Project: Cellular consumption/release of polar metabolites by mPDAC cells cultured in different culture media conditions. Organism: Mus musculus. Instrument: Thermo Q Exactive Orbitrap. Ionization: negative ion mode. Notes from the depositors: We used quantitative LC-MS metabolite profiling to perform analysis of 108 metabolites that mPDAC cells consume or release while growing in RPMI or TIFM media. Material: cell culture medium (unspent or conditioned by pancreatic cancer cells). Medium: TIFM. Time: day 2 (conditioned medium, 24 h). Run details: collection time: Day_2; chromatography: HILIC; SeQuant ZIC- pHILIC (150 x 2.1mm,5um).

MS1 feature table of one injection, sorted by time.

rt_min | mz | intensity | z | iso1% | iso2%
7.91 | 116.036 | 4.0e4 | - | - | -
7.91 | 197.960 | 3.9e4 | - | - | -
7.91 | 320.898 | 3.8e4 | - | - | -
7.91 | 333.137 | 2.6e4 | - | - | -
7.91 | 288.911 | 2.3e4 | - | - | -
7.91 | 172.967 | 2.1e4 | - | - | -
7.93 | 298.916 | 6.7e4 | - | - | -
7.93 | 366.056 | 3.9e4 | - | - | -
7.93 | 140.921 | 3.3e4 | - | - | -
7.93 | 143.072 | 2.5e4 | - | - | -
7.93 | 156.945 | 2.1e4 | - | - | -
7.95 | 288.024 | 9.0e4 | - | - | -
7.95 | 184.970 | 4.3e4 | - | - | -
7.95 | 137.992 | 2.4e4 | - | - | -
7.97 | 192.089 | 1.8e5 | 1 | 8 | -
7.97 | 355.069 | 4.6e4 | - | - | -
7.97 | 293.040 | 3.8e4 | - | - | -
7.97 | 120.050 | 3.3e4 | - | - | -
7.97 | 283.081 | 2.7e4 | - | - | -
7.97 | 106.004 | 2.1e4 | - | - | -
7.99 | 114.053 | 3.1e4 | - | - | -
7.99 | 114.935 | 3.0e4 | - | - | -
7.99 | 199.002 | 2.9e4 | - | - | -
7.99 | 415.013 | 2.6e4 | - | - | -
8.01 | 416.010 | 1.2e5 | - | - | -
8.01 | 152.004 | 9.5e4 | - | - | -
8.01 | 340.029 | 5.5e4 | - | - | -
8.01 | 180.099 | 2.6e4 | - | - | -
8.01 | 294.024 | 2.5e4 | - | - | -
8.01 | 173.047 | 2.3e4 | - | - | -
8.03 | 80.917 | 4.4e4 | - | - | -
8.03 | 91.031 | 3.4e4 | - | - | -
8.03 | 227.131 | 3.3e4 | - | - | -
8.03 | 94.990 | 2.8e4 | - | - | -
8.05 | 276.160 | 1.5e5 | - | - | -
8.05 | 198.036 | 1.3e5 | - | - | -
8.05 | 105.038 | 1.3e5 | - | - | -
8.05 | 301.128 | 1.1e5 | - | - | -
8.05 | 74.024 | 6.9e4 | - | - | -
8.05 | 495.118 | 6.2e4 | - | - | -
